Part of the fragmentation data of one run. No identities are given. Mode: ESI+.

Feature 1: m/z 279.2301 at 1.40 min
259.9635 539
229.9019 504
216.9617 417
213.9197 417
205.1021 460
200.9270 469
183.9052 652
165.1136 487
152.9503 999
134.9524 417

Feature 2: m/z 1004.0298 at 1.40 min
949.3662 166
945.9680 137
944.9886 320
944.0704 274
943.9977 999
829.5632 103
516.9977 274
189.1680 114
111.0243 108
86.9119 143

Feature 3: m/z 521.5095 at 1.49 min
485.8297 515
480.9669 585
480.4698 555
410.8396 535
395.9881 999
395.4828 555
386.4703 525
383.3842 565
377.3832 565
370.7859 565

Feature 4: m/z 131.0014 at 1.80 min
116.9345 999
115.4646 770

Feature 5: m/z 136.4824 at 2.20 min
134.9419 751
120.9371 281
116.9305 999
114.9543 330
112.9902 388
106.9649 512
101.9684 322
97.9574 371

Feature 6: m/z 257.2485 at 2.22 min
254.9685 555
253.9437 566
236.9418 977
234.9349 566
200.9183 999
185.9291 599
168.9305 621
133.9789 566
121.0661 611
101.9482 555

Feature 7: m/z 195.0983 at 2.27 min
176.9788 564
174.9723 999
156.9666 910
152.9501 653
138.9514 572
134.9431 846
130.9998 395
117.9333 443
116.9304 411
80.1031 370

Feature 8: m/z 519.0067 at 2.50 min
507.4960 541
498.5042 342
486.8779 354
480.4799 548
454.8395 374
451.4922 999
413.0638 406
410.3719 419
396.4345 348
135.0032 400

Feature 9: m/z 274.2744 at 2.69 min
234.9484 816
230.9311 449
222.9345 999
212.9135 412
208.9480 440
204.9224 550
198.9301 467
170.9633 467
158.9306 522
74.9687 449

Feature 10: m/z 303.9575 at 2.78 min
302.3092 760
268.9355 686
265.9009 686
257.9407 790
244.9291 790
214.9595 999
190.0389 731
139.1013 879
134.9432 745
129.1025 879

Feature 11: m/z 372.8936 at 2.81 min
354.8835 999
329.9006 549
312.9006 387
288.9229 486
269.9182 378
262.1262 468
199.1780 387
147.0731 423
129.0978 432
115.1272 414

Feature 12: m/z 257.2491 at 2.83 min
252.9467 598
236.9413 663
234.9525 688
218.9340 999
200.9216 475
198.9165 467
195.9167 606
179.9866 565
162.9763 491
160.9030 434

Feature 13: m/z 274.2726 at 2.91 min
252.9593 320
235.9472 346
234.9475 999
216.9434 673
198.9283 493
185.0003 340
174.8920 393
139.9658 400
117.0687 300
116.9354 300

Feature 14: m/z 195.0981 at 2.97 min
176.9602 427
174.9760 999
166.1298 427
158.9089 444
156.9591 649
151.9391 529
140.9605 435
131.9540 452
124.9730 487
116.9267 444

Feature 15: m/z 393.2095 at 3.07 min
393.2095 999
354.9233 168
342.2239 164
337.8740 185
315.1526 157
309.1612 182
299.8976 178
237.8832 157
233.0033 189
149.0228 471

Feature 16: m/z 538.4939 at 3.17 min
451.5003 712
446.8734 687
442.4840 637
433.4813 737
428.8590 912
414.3055 999
368.8846 699
352.8652 687
348.9828 749
342.4077 649

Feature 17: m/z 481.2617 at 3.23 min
481.2636 999
427.8184 117
420.8533 109
419.8297 147
410.8474 137
383.8904 168
383.2399 109
374.8217 125
341.8670 150
262.0294 109

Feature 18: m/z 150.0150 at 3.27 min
134.9400 999
118.9245 366
116.9363 488
109.5308 55
83.4936 400

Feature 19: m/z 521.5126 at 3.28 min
499.0050 999
498.5028 730
489.5278 897
451.4893 960
439.3858 756
434.8283 768
398.9015 730
387.3314 768
386.4707 717
340.8785 679

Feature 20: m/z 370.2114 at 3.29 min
354.8796 999
315.0749 317
283.9374 317
283.8637 338
247.9075 436
211.0002 429
177.0183 415
174.0827 380
140.9581 408
133.9837 317

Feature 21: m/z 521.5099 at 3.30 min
508.4836 375
507.4928 899
498.4932 631
480.4741 387
458.1432 343
451.4861 999
442.4844 350
436.8672 356
430.8807 319
169.1427 325

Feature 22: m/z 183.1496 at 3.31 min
156.9749 460
134.9755 394
134.9423 583
134.0666 408
133.9795 613
120.9547 445
116.9316 999
106.9636 685
104.9586 671
89.9474 438

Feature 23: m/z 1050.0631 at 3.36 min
944.9981 204
944.0546 414
943.9891 138
886.5948 158
884.7776 145
870.6298 263
795.6879 270
146.1122 151
129.0511 999
51.9458 105

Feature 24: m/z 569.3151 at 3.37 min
569.3110 999
549.0367 227
412.8295 199
395.4848 203
380.0307 175
335.0430 207
321.1589 187
291.0973 171
203.0988 223
139.0332 203

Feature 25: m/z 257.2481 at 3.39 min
236.9504 568
234.9430 999
218.9357 612
212.9159 325
205.0364 362
200.9220 687
176.9363 350
162.9204 306
143.0724 337
142.9844 343

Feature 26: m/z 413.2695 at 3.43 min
370.8823 999
368.9608 462
364.8425 631
361.0212 613
344.9001 452
337.8737 481
328.8894 584
295.9768 490
254.1816 452
238.0856 462

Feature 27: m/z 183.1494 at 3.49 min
174.9814 915
145.9512 376
142.9842 999
138.9610 584
134.9414 564
133.9783 584
124.9739 779
124.9375 396
120.9526 357
97.9597 383

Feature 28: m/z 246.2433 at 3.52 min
234.9473 568
221.9349 652
216.9409 999
200.9501 526
197.9166 463
177.9085 547
165.9964 505
156.0957 515
112.9896 463
105.0746 505

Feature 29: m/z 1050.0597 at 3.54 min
943.9771 217
932.6052 250
921.9871 223
884.5988 223
881.5784 263
837.6650 361
762.6546 342
715.7758 204
130.0575 309
129.0525 999

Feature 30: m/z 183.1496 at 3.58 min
174.9876 404
163.9590 600
142.9836 832
134.9755 370
133.9783 999
117.0750 370
116.9287 381
115.9693 641
106.9629 525
97.9910 589

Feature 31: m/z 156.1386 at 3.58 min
143.9920 594
142.9834 999
134.9393 452
133.9795 942
125.9754 462
124.9733 462
121.9628 481
115.9650 434
106.9648 443
97.9595 509

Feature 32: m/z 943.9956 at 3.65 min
943.9904 999
895.7438 101
859.6541 124
847.0114 101
841.6654 131
812.2391 90
781.2336 80
758.7712 134
695.6878 114
670.8787 134

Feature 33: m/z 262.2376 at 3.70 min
254.9592 697
234.9488 674
209.0804 434
201.2096 465
200.9812 410
200.1982 999
198.9305 542
176.9945 449
116.9461 441
113.0050 457

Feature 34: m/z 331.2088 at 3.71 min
331.2079 999
299.9041 524
254.9814 541
239.9584 450
213.1580 475
176.9389 441
144.0494 466
128.0436 416
98.1113 466
98.0227 458

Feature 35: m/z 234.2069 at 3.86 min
216.9381 999
198.9308 876
187.1906 405
183.9465 340
172.0704 456
151.1066 340
131.0015 333
130.8913 348
122.0134 398
100.9527 362

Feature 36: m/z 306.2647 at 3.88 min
245.2326 566
244.2261 953
232.9578 289
200.1995 404
185.9184 410
146.1168 733
134.9431 294
132.1018 999
102.1031 289
61.9266 335

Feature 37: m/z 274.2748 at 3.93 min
274.2731 977
256.2633 337
252.9560 483
234.9520 999
216.9409 668
198.9299 449
194.9145 281
185.9021 365
102.0939 359
93.0272 275

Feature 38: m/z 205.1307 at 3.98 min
200.9894 407
174.9890 999
166.9972 469
165.1159 460
157.9748 371
142.9842 416
138.9621 911
123.0371 469
120.9501 433
82.0820 407

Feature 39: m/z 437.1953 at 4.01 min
437.1930 999
366.9654 340
316.8565 257
311.8877 268
293.1469 279
245.1438 285
200.0910 257
159.0793 262
146.0903 301
139.0471 285

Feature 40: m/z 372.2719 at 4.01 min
354.8819 999
320.9126 587
318.8707 625
299.9111 637
279.8997 612
263.8838 687
246.9044 599
228.8623 562
175.9375 574
58.9610 787

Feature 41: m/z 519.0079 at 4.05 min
517.1646 348
498.4919 771
481.0276 291
451.4902 329
442.4781 297
427.9294 297
414.4593 310
395.4779 999
382.2709 329
306.1920 329

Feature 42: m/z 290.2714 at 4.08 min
273.2614 361
229.2339 403
228.2332 999
212.9295 479
203.9273 411
200.9474 361
196.1328 386
155.0588 369
123.1145 403
106.0802 495

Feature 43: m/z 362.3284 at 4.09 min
334.8719 444
333.8936 420
327.8841 491
300.2885 999
272.8900 444
212.9201 468
211.9924 412
194.0437 436
114.0647 404
103.0902 412

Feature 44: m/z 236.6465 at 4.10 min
234.9526 999
198.9304 570
198.0006 338
152.9492 506
149.0102 317
134.9385 324
130.9970 591
109.1004 345
100.9947 324
97.0660 366

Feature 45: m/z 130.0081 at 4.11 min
128.0670 351
116.9267 324
68.7918 999

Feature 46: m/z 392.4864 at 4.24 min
390.3575 579
387.9472 348
377.9047 311
321.9375 303
280.9223 243
272.1961 235
232.0148 999
231.0145 975
230.0148 417
217.9998 230

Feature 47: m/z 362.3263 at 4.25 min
362.3218 825
329.8857 340
329.3730 379
305.8789 439
301.2928 394
300.2870 999
257.2732 348
256.2637 848
134.9592 454
95.1028 363

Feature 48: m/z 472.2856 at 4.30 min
428.8594 585
365.8611 585
360.2523 585
359.3996 565
345.7315 555
296.2193 565
186.1026 999
185.0395 575
167.0254 565
128.0353 555

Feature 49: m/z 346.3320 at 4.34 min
346.3283 247
285.2962 287
284.2931 999
261.9262 262
253.8836 252
235.1332 361
206.1342 277
203.9526 282
110.9738 287
95.0880 257

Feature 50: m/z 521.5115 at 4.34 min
507.0688 522
498.4932 495
451.4831 532
442.4749 999
433.9781 495
418.8480 605
394.8873 495
391.0549 467
390.6617 467
368.4529 550

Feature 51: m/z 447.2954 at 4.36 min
447.2898 999
376.8496 161
368.9034 175
359.8749 168
337.9028 172
296.8396 154
234.9136 179
199.1523 168
157.0936 161
133.0963 151

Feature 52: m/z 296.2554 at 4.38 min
272.9359 703
260.8877 859
234.9016 746
217.0816 999
214.9243 830
208.9136 703
205.0763 760
203.9158 802
163.0067 760
141.0739 689

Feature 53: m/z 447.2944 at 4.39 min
447.2935 999
412.2920 266
409.2928 180
407.3837 183
385.3650 223
350.8283 190
332.8620 205
319.2653 205
306.1400 187
293.2254 201

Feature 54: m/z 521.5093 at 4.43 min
507.4923 366
480.4651 438
475.2477 385
464.8254 340
451.5003 568
442.4851 999
396.4779 353
395.4812 327
375.2993 359
155.1008 418

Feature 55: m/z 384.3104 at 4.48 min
384.3048 999
326.8618 258
297.2066 304
295.2006 258
292.9019 287
272.8750 264
253.1300 258
231.0703 247
205.0819 276
131.0029 247

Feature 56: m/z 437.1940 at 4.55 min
437.1951 999
375.9893 211
349.8230 199
331.3287 183
329.1420 187
328.3198 260
316.1418 187
278.8625 179
251.1371 211
130.9983 211

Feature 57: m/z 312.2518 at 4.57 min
312.2495 808
295.9208 401
294.9172 560
276.9064 999
260.9294 604
258.8949 821
229.0430 382
215.8817 344
170.0596 388
162.0887 356

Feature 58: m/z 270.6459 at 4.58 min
257.2668 816
256.2659 999
222.1305 802
204.0976 957
200.2402 830
191.0023 760
185.9265 872
182.9095 957
115.9673 802
113.9839 718

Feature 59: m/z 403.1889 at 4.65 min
400.2979 999
356.1605 544
354.8906 574
341.2639 504
313.8754 574
302.8737 574
300.2848 880
295.9151 524
262.1451 554
219.1819 495

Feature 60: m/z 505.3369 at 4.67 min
505.3327 999
472.3077 103
462.8032 80
447.1994 93
446.8504 112
403.6982 95
363.8741 83
342.8898 96
341.0875 95
326.1500 83

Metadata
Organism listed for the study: Bryozoan and Tunicates
MS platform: maXis
Study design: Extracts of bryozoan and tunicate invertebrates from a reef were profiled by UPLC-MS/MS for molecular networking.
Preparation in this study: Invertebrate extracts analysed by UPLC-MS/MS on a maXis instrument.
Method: UPLC-MS/MS, maXis
Material: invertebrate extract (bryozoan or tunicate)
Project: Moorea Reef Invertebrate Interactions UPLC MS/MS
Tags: SILAC, Yeast
Accession: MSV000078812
